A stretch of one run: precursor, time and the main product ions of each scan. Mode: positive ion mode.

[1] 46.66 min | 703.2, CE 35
mz:
667.6, 430.0, 429.0, 445.9, 445.0, 372.0, 341.1, 356.1, 685.6, 355.2, 371.0, 666.6, 341.9, 267.0, 684.7, 223.0, 207.1, 503.4, 653.6, 325.1, 370.3, 444.4, 651.7, 282.1, 520.2, 224.0, 281.1, 297.1
Abundance:
100, 82, 77, 75, 56, 36, 34, 31, 28, 24, 23, 23, 21, 19, 15, 13, 12, 9, 9, 8, 8, 8, 8, 8, 7, 7, 7, 6

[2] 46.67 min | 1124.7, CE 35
mz:
1066.7, 1065.8, 1106.7, 1067.6, 1105.7, 995.6, 1038.7, 1096.7, 864.5
Abundance:
100, 47, 27, 8, 7, 7, 4, 4, 3

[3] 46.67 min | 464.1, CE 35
mz:
195.1, 209.1, 194.0, 208.0, 193.0, 445.4, 454.9, 211.1, 446.2, 207.0, 210.1, 227.1, 417.4, 178.9, 447.3, 226.4, 436.3, 197.1, 190.9, 235.1, 196.1, 213.0, 387.9, 236.1, 212.0, 151.2, 267.1
Abundance:
100, 82, 43, 32, 28, 28, 13, 10, 9, 9, 9, 8, 8, 8, 7, 6, 6, 5, 4, 4, 4, 4, 4, 3, 3, 3, 3

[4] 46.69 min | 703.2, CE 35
mz:
430.1, 429.0, 667.5, 371.0, 446.0, 444.9, 685.3, 666.5, 281.1, 372.0, 684.4, 341.2, 342.1, 354.9, 223.0, 314.9, 356.0, 297.0, 282.1, 298.1, 671.9, 651.5, 475.6, 665.5, 207.2, 268.1, 340.5, 324.8
Abundance:
100, 69, 64, 61, 56, 56, 33, 33, 30, 28, 26, 23, 22, 19, 19, 16, 16, 14, 12, 11, 11, 11, 10, 8, 8, 8, 8, 7

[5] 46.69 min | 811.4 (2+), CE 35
mz:
736.6, 680.1, 737.6, 1164.5, 788.1, 666.1, 722.6, 1165.5, 680.9, 1065.5, 793.5, 801.7, 1221.6, 1222.6, 994.4, 727.7, 1066.5
Abundance:
100, 45, 15, 14, 14, 12, 11, 8, 7, 7, 6, 6, 6, 4, 4, 4, 3

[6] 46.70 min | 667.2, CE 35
mz:
428.9, 651.1, 341.0, 649.5, 648.6, 355.0, 631.0, 444.3, 621.5, 650.3, 517.6, 324.8, 620.4, 445.1, 610.3, 443.0, 503.2, 652.1, 635.5, 519.2, 501.2, 321.2, 411.7, 609.4, 554.1, 574.4, 267.2, 311.3
Abundance:
100, 34, 33, 33, 31, 24, 15, 12, 12, 12, 11, 9, 9, 9, 8, 8, 8, 8, 7, 7, 6, 5, 5, 5, 5, 5, 4, 4

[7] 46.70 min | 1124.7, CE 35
mz:
1066.6, 1065.8, 1106.7, 995.6, 1105.7, 1067.6, 994.7, 1096.7, 1038.7
Abundance:
100, 43, 28, 7, 7, 6, 5, 5, 5

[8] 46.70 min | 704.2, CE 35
mz:
431.0, 667.6, 668.5, 447.1, 429.9, 429.0, 445.0, 446.0, 370.8, 373.0, 371.9, 686.4, 343.2, 355.1, 685.3, 281.2, 267.1, 342.2, 282.1, 357.1, 356.2, 223.1, 296.9, 269.1, 283.2, 341.0, 652.4, 207.1
Abundance:
100, 95, 84, 70, 65, 61, 51, 49, 46, 42, 38, 37, 29, 28, 24, 23, 23, 21, 19, 19, 18, 18, 18, 18, 16, 15, 12, 11

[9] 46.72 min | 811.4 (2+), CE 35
mz:
736.6, 680.1, 737.6, 1164.6, 788.5, 666.1, 681.0, 787.8, 793.2, 1065.5, 1165.6, 722.4, 723.1, 1222.6, 1221.6, 802.1, 1066.5, 727.7, 801.4, 794.1, 994.5, 1166.7, 308.3
Abundance:
100, 46, 19, 15, 14, 13, 11, 9, 9, 9, 8, 7, 5, 5, 5, 5, 4, 3, 3, 3, 3, 3, 3

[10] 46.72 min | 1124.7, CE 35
mz:
1066.7, 1065.8, 1106.7, 995.6, 1067.7, 1038.7, 1105.8, 1096.8
Abundance:
100, 31, 25, 7, 7, 5, 5, 4

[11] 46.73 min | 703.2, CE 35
mz:
430.2, 667.6, 445.9, 684.8, 372.0, 429.0, 666.4, 444.9, 355.2, 342.2, 685.6, 281.2, 356.0, 370.9, 282.2, 683.9, 341.0, 266.9, 298.2, 223.2, 296.8, 665.2, 671.6, 315.6, 644.7, 268.1, 675.3, 224.1
Abundance:
100, 74, 74, 54, 42, 42, 39, 35, 29, 26, 25, 24, 23, 21, 18, 17, 17, 14, 13, 11, 10, 9, 8, 8, 8, 8, 8, 7

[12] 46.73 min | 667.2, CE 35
mz:
429.1, 649.4, 648.5, 340.9, 651.1, 553.6, 444.4, 650.2, 325.1, 355.1, 620.3, 519.0, 518.0, 631.3, 630.4, 358.6, 652.1, 516.9, 610.3, 609.4, 463.7, 621.3, 607.6, 278.5, 574.3, 538.5, 543.0, 636.5
Abundance:
100, 61, 38, 38, 37, 24, 22, 21, 18, 17, 16, 16, 14, 14, 10, 9, 9, 9, 8, 8, 8, 8, 8, 7, 7, 7, 6, 6

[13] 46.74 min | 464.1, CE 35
mz:
195.0, 209.0, 208.1, 193.1, 194.1, 211.1, 445.3, 446.2, 207.0, 417.6, 227.1, 446.9, 197.0, 192.3, 213.1, 191.3, 454.4, 265.1, 210.0, 419.2, 299.0, 281.0
Abundance:
100, 97, 28, 27, 26, 18, 17, 14, 13, 9, 7, 7, 7, 7, 5, 5, 4, 3, 3, 3, 3, 3

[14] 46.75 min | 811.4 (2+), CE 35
mz:
736.7, 680.1, 737.6, 788.2, 1164.6, 666.1, 722.6, 1165.6, 681.0, 1065.5, 1221.6, 793.7, 994.6, 723.6, 1066.5, 1222.6, 789.1, 1166.6, 802.0, 727.7, 671.3
Abundance:
100, 46, 17, 16, 15, 15, 11, 10, 8, 7, 6, 6, 4, 4, 4, 4, 4, 3, 3, 3, 3

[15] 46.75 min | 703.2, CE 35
mz:
446.0, 430.1, 667.6, 444.9, 429.0, 684.5, 372.0, 370.9, 355.0, 666.4, 341.0, 685.3, 356.1, 342.1, 297.2, 281.1, 249.1, 653.8, 686.3, 314.1, 641.9, 222.9, 267.2, 207.2, 463.1, 325.0, 519.6, 298.1
Abundance:
100, 92, 66, 62, 57, 38, 37, 36, 30, 28, 25, 24, 21, 21, 15, 15, 15, 11, 10, 10, 8, 7, 7, 7, 7, 7, 6, 6

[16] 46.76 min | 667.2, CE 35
mz:
429.1, 649.3, 648.4, 341.0, 650.1, 355.1, 651.0, 631.3, 518.2, 324.8, 519.1, 575.6, 442.9, 445.1, 369.9, 635.4, 651.9, 517.2, 428.4, 638.9, 444.1, 621.5, 454.3, 571.5, 620.4, 610.4, 475.7, 622.1
Abundance:
100, 59, 44, 43, 34, 23, 20, 20, 19, 16, 14, 12, 11, 10, 9, 9, 9, 8, 7, 7, 6, 6, 6, 6, 6, 6, 5, 5

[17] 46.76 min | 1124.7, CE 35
mz:
1066.7, 1065.8, 1106.6, 1105.6, 995.6, 1067.6, 1038.7, 994.6, 1096.7
Abundance:
100, 50, 26, 10, 8, 6, 4, 4, 3

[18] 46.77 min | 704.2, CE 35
mz:
667.7, 431.1, 430.0, 668.6, 371.0, 445.9, 447.0, 429.0, 444.9, 372.0, 373.1, 685.3, 686.3, 267.1, 356.0, 341.0, 223.0, 281.2, 355.1, 463.4, 343.1, 357.0, 269.1, 342.2, 298.0, 520.9, 251.0, 283.2
Abundance:
100, 85, 74, 64, 56, 52, 52, 52, 44, 42, 39, 35, 34, 30, 28, 26, 26, 24, 22, 21, 20, 19, 18, 17, 13, 13, 13, 13

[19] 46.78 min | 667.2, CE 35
mz:
429.0, 341.1, 649.4, 648.5, 651.1, 650.4, 355.1, 518.1, 519.1, 652.0, 444.0, 631.1, 610.3, 444.9, 553.4, 621.3, 629.5, 267.0, 658.2, 554.2, 572.1, 325.2, 281.2, 630.4, 607.8, 371.1, 516.9, 538.7
Abundance:
100, 45, 35, 24, 24, 23, 22, 20, 13, 12, 12, 12, 11, 10, 10, 9, 9, 8, 7, 7, 7, 5, 5, 5, 5, 5, 4, 4

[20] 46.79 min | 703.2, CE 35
mz:
430.1, 667.6, 429.0, 370.9, 445.0, 446.0, 666.5, 372.1, 355.1, 281.1, 684.3, 341.0, 267.0, 685.2, 356.1, 296.7, 342.1, 223.0, 297.9, 639.5, 268.2, 314.8, 251.1, 282.2, 558.8, 207.0, 462.4, 325.3
Abundance:
100, 92, 84, 79, 63, 60, 58, 48, 38, 32, 31, 28, 26, 24, 23, 20, 20, 17, 17, 13, 13, 12, 11, 11, 9, 9, 9, 9

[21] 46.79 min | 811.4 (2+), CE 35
mz:
736.6, 680.6, 679.8, 737.6, 1164.6, 788.7, 722.7, 787.8, 665.8, 1165.6, 666.4, 801.7, 1221.6, 793.2, 794.1, 1065.5, 1066.5, 1222.6, 1166.6, 994.4
Abundance:
100, 31, 29, 21, 18, 14, 13, 11, 9, 9, 7, 7, 6, 6, 6, 6, 6, 4, 4, 3

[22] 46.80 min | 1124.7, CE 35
mz:
1066.6, 1065.6, 1106.7, 1105.7, 995.7, 1067.7, 1038.7, 1096.7, 994.7
Abundance:
100, 33, 22, 9, 6, 6, 4, 4, 3

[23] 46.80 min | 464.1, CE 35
mz:
195.2, 209.1, 193.1, 194.0, 207.2, 445.5, 208.3, 211.1, 227.0, 226.2, 446.7, 449.8, 179.0, 405.3, 210.0, 431.6, 192.1, 435.1, 221.1, 213.1, 371.7, 225.1, 268.2, 316.3, 417.2, 279.4, 191.1
Abundance:
100, 91, 30, 26, 22, 21, 19, 17, 15, 8, 7, 6, 6, 6, 5, 5, 5, 5, 4, 4, 4, 4, 4, 4, 3, 3, 3

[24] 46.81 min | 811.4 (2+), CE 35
mz:
736.6, 680.1, 737.5, 1164.5, 722.7, 787.9, 1165.6, 788.6, 681.0, 666.5, 793.2, 1221.5, 1065.5, 665.8, 1066.5, 1222.6, 802.0, 994.4, 1166.6, 794.0, 728.5
Abundance:
100, 53, 21, 17, 13, 11, 10, 10, 9, 8, 7, 6, 6, 6, 5, 5, 5, 4, 3, 3, 3

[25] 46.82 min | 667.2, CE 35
mz:
429.1, 341.1, 649.6, 648.7, 651.3, 445.1, 355.1, 324.8, 650.6, 517.1, 631.3, 553.6, 442.6, 610.4, 620.9, 629.3, 652.3, 609.4, 267.1, 625.3, 444.0, 648.0, 635.2, 638.2, 519.0, 517.8, 558.5, 467.3
Abundance:
100, 77, 49, 46, 38, 20, 19, 18, 17, 17, 16, 15, 15, 14, 14, 13, 12, 11, 11, 11, 10, 10, 10, 10, 9, 9, 8, 8

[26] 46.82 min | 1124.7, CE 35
mz:
1066.7, 1065.7, 1106.7, 1105.7, 995.6, 1067.7, 1038.6, 994.6, 1096.7
Abundance:
100, 37, 24, 8, 7, 6, 4, 3, 3

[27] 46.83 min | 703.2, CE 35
mz:
430.1, 429.1, 667.6, 444.9, 446.0, 684.4, 371.0, 372.0, 685.3, 666.4, 355.0, 267.1, 281.0, 342.1, 207.2, 282.1, 297.1, 341.1, 298.2, 667.0, 326.1, 355.9, 251.1, 651.5, 665.7, 325.1, 553.6, 672.4
Abundance:
100, 88, 83, 79, 72, 44, 43, 36, 31, 28, 25, 25, 24, 22, 20, 20, 18, 17, 13, 13, 11, 11, 11, 10, 9, 9, 8, 8

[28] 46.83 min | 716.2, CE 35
mz:
429.0, 444.9, 371.0, 341.1, 355.1, 281.1, 267.0, 297.0, 223.1, 325.0, 251.2, 666.5, 207.2, 502.9, 518.7
Abundance:
100, 62, 54, 52, 43, 22, 20, 12, 11, 10, 10, 8, 6, 4, 4

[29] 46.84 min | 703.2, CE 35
mz:
430.1, 446.0, 667.5, 444.9, 429.1, 355.1, 684.4, 685.5, 372.0, 371.0, 666.5, 266.9, 342.0, 281.0, 341.1, 297.0, 223.0, 671.1, 268.1, 519.7, 642.7, 356.1, 428.4, 491.0, 282.0, 653.5, 500.7, 656.5
Abundance:
100, 88, 73, 65, 61, 51, 41, 37, 34, 32, 30, 29, 22, 15, 14, 14, 13, 12, 12, 12, 11, 11, 11, 11, 10, 10, 10, 9

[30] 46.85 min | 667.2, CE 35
mz:
429.0, 648.5, 341.1, 649.4, 651.1, 518.1, 325.2, 631.2, 650.3, 443.2, 620.4, 355.1, 574.6, 624.7, 610.2, 519.2, 621.5, 445.1, 516.7, 635.8, 440.6, 652.1, 607.2, 501.0, 658.0, 575.5, 531.2, 622.8
Abundance:
100, 48, 40, 35, 22, 17, 16, 14, 14, 13, 12, 12, 10, 10, 10, 8, 8, 8, 8, 7, 7, 7, 7, 6, 6, 6, 6, 6

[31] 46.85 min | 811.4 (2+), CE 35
mz:
736.6, 680.5, 679.9, 788.2, 1164.6, 737.5, 666.0, 1165.6, 1065.5, 793.1, 1221.6, 722.4, 723.1, 801.7, 794.1, 1066.5, 1222.6, 994.4, 308.3, 1166.7, 727.7, 789.0, 681.4
Abundance:
100, 31, 27, 20, 18, 17, 13, 11, 9, 8, 7, 7, 7, 6, 5, 5, 5, 5, 4, 4, 3, 3, 3

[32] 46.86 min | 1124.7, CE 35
mz:
1066.6, 1065.6, 1106.7, 1105.7, 995.6, 1067.7, 994.6, 1038.6, 1096.7
Abundance:
100, 57, 28, 13, 7, 5, 5, 4, 4

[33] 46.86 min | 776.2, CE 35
mz:
740.5, 281.1, 502.9, 371.0, 355.1, 429.1, 445.0, 341.2, 518.9, 297.0, 266.9, 757.3, 739.6, 249.1, 325.0, 702.2, 265.1, 645.9, 415.0, 758.3, 759.3, 251.1, 388.2, 723.3, 428.0, 223.1, 298.8, 327.1
Abundance:
100, 85, 62, 50, 38, 33, 32, 26, 16, 14, 14, 14, 12, 11, 9, 9, 9, 7, 7, 7, 6, 5, 5, 4, 4, 4, 4, 4

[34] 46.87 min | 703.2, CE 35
mz:
430.0, 446.0, 429.0, 667.6, 444.9, 371.9, 370.9, 666.7, 685.1, 684.5, 280.9, 341.1, 355.2, 356.1, 267.2, 223.2, 268.1, 224.0, 282.2, 297.1, 656.3, 207.1, 519.0, 503.3, 683.8, 252.3, 681.4, 551.1
Abundance:
100, 81, 71, 69, 63, 55, 50, 47, 36, 36, 29, 26, 25, 22, 20, 18, 16, 14, 14, 13, 12, 10, 10, 9, 9, 9, 9, 9

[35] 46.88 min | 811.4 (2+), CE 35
mz:
736.6, 680.1, 737.5, 1164.6, 666.1, 788.7, 787.9, 1165.6, 722.7, 1065.5, 681.1, 801.7, 1221.6, 793.1, 794.0, 727.7, 1166.5, 1066.6, 723.5, 1222.6, 728.4, 994.5
Abundance:
100, 45, 21, 14, 13, 12, 11, 11, 10, 8, 7, 6, 6, 5, 5, 4, 4, 4, 3, 3, 3, 3

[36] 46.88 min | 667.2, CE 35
mz:
428.9, 649.6, 648.5, 341.1, 651.1, 443.0, 355.1, 652.2, 609.3, 610.2, 443.8, 635.4, 631.2, 622.8, 445.0, 558.2, 620.0, 354.0, 621.3, 324.8, 573.5, 655.8, 519.0, 266.9, 548.5, 634.6, 499.4, 553.3
Abundance:
100, 59, 56, 48, 34, 18, 16, 14, 13, 12, 11, 11, 10, 9, 8, 7, 7, 7, 6, 6, 6, 6, 6, 5, 5, 5, 5, 5

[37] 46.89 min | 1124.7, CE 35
mz:
1066.6, 1065.7, 1106.7, 1105.6, 995.7, 1067.7, 994.8, 1038.7, 1096.7
Abundance:
100, 36, 27, 8, 7, 5, 4, 4, 4

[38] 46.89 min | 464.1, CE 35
mz:
195.1, 209.1, 193.0, 194.0, 208.0, 445.4, 211.1, 207.0, 227.1, 192.1, 446.3, 191.0, 210.1, 427.1, 418.4, 133.0, 213.0, 266.9, 455.2, 322.2, 435.2, 212.0, 383.5, 234.8, 454.2
Abundance:
100, 83, 37, 35, 31, 23, 21, 15, 12, 7, 7, 6, 5, 4, 4, 4, 4, 4, 4, 3, 3, 3, 3, 3, 3

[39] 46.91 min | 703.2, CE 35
mz:
667.4, 430.1, 428.9, 446.0, 685.4, 371.0, 444.9, 372.2, 684.5, 267.2, 356.1, 666.2, 341.1, 342.1, 268.1, 281.1, 355.0, 223.0, 653.6, 671.5, 282.1, 520.0, 651.7, 687.3, 702.8, 658.3, 637.0, 537.6
Abundance:
100, 72, 57, 53, 49, 41, 34, 33, 31, 25, 24, 21, 21, 19, 16, 16, 15, 12, 12, 11, 11, 10, 10, 10, 10, 9, 8, 8

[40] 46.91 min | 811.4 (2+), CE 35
mz:
736.6, 680.1, 737.5, 788.1, 1164.6, 722.7, 1165.6, 681.0, 665.8, 666.6, 1065.5, 801.7, 1221.6, 793.3, 994.5, 1066.5, 727.6, 794.1, 789.1, 1222.7, 1166.6
Abundance:
100, 47, 22, 19, 16, 14, 10, 10, 9, 8, 8, 6, 6, 6, 5, 4, 4, 4, 4, 4, 3

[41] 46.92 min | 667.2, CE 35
mz:
429.1, 649.3, 648.3, 341.0, 650.3, 651.0, 519.1, 325.1, 629.4, 631.3, 428.5, 634.9, 267.1, 620.3, 355.1, 607.3, 517.1, 518.1, 358.6, 445.2, 652.2, 311.4, 609.4, 553.1, 442.0, 444.1, 574.4, 501.2
Abundance:
100, 64, 44, 44, 42, 27, 18, 17, 17, 17, 17, 11, 11, 10, 10, 10, 10, 10, 10, 9, 8, 8, 8, 8, 7, 7, 7, 7

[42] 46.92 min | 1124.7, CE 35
mz:
1066.7, 1106.7, 1065.8, 1067.7, 995.6, 1096.6, 1038.7
Abundance:
100, 28, 24, 8, 6, 4, 4

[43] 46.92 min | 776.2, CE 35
mz:
740.5, 281.1, 502.9, 355.1, 429.0, 444.9, 371.0, 341.0, 267.0, 518.7, 702.2, 767.4, 645.5, 739.3, 265.3, 297.0, 758.6, 757.5, 730.3, 711.0, 249.0, 489.0, 284.5, 553.6, 298.8, 325.1, 388.7, 646.4
Abundance:
100, 81, 63, 46, 41, 41, 29, 24, 20, 14, 14, 13, 12, 12, 12, 11, 10, 10, 8, 7, 7, 6, 5, 5, 5, 4, 4, 4

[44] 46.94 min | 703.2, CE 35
mz:
428.9, 429.9, 667.6, 446.0, 444.9, 685.3, 371.9, 370.9, 684.4, 356.0, 666.6, 341.1, 281.1, 355.1, 223.2, 686.1, 267.0, 296.9, 224.2, 553.5, 642.5, 653.5, 207.1, 314.8, 282.1, 616.1, 651.1, 645.0
Abundance:
100, 97, 83, 77, 69, 64, 43, 42, 41, 38, 37, 36, 34, 30, 22, 20, 20, 17, 16, 16, 13, 13, 11, 11, 10, 10, 10, 8

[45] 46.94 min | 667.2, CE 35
mz:
429.2, 341.1, 649.5, 648.6, 428.5, 650.4, 518.0, 325.1, 651.3, 445.1, 631.4, 355.1, 517.0, 444.1, 610.3, 634.1, 443.1, 519.1, 639.7, 653.4, 621.7, 499.3, 652.2, 603.5, 413.2, 395.5, 620.9, 654.9
Abundance:
100, 68, 55, 47, 31, 29, 24, 23, 18, 15, 14, 13, 11, 7, 7, 7, 7, 7, 6, 6, 6, 6, 6, 6, 5, 5, 5, 5

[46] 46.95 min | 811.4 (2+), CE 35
mz:
736.6, 680.1, 1164.5, 737.6, 788.5, 722.6, 666.1, 787.8, 680.9, 1165.6, 1065.5, 1221.6, 727.7, 801.7, 793.2, 1222.6, 994.4, 1066.6, 723.5, 793.9, 1166.6, 308.2
Abundance:
100, 51, 19, 14, 13, 11, 11, 10, 9, 8, 7, 7, 6, 6, 5, 5, 4, 4, 4, 4, 4, 3

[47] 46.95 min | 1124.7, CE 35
mz:
1066.6, 1065.7, 1106.7, 1105.8, 1067.7, 995.7, 1038.7, 1096.6, 994.7
Abundance:
100, 36, 24, 10, 6, 6, 5, 3, 3

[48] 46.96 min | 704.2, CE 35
mz:
667.4, 447.0, 668.6, 431.0, 429.0, 446.0, 444.9, 430.0, 370.8, 371.9, 355.2, 373.0, 356.2, 685.5, 281.2, 686.4, 357.2, 267.1, 341.1, 268.9, 282.1, 223.1, 342.0, 251.1, 343.1, 267.9, 296.8, 224.2
Abundance:
100, 73, 65, 63, 62, 54, 54, 51, 45, 35, 33, 32, 32, 28, 24, 22, 22, 18, 17, 17, 13, 13, 12, 12, 12, 11, 10, 8

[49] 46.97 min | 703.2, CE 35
mz:
429.0, 430.0, 445.8, 667.6, 444.9, 666.9, 370.9, 684.5, 281.2, 372.0, 685.5, 355.1, 341.2, 356.1, 223.1, 207.2, 297.8, 342.0, 325.3, 267.1, 296.9, 519.5, 268.0, 666.1, 314.3, 664.9, 686.6, 326.0
Abundance:
100, 93, 90, 79, 73, 58, 54, 53, 50, 45, 44, 40, 27, 23, 22, 21, 21, 20, 19, 17, 16, 15, 15, 13, 13, 12, 10, 10

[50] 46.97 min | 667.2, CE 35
mz:
429.0, 648.7, 649.6, 341.0, 650.8, 354.9, 325.0, 518.1, 428.4, 519.0, 443.2, 554.3, 574.4, 629.6, 631.1, 501.5, 517.3, 311.3, 599.1, 498.3, 579.7, 381.2, 370.2, 444.8, 353.9, 620.4, 610.4, 358.6
Abundance:
100, 67, 48, 47, 38, 18, 17, 16, 15, 15, 14, 14, 14, 13, 13, 12, 10, 10, 9, 9, 9, 8, 8, 7, 7, 7, 7, 7

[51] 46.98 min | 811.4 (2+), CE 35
mz:
736.6, 680.1, 737.5, 788.2, 1164.6, 722.6, 666.1, 681.0, 1165.6, 793.7, 801.7, 1065.5, 1221.5, 1222.6, 994.5, 1066.5, 789.1, 727.7, 667.0, 1166.6, 308.2, 728.4
Abundance:
100, 47, 27, 21, 18, 14, 14, 12, 12, 9, 7, 6, 6, 5, 5, 4, 4, 4, 3, 3, 3, 3

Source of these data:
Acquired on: LTQ-FT (Thermo Fisher Scientific)
Sample: blank or medium control
Title: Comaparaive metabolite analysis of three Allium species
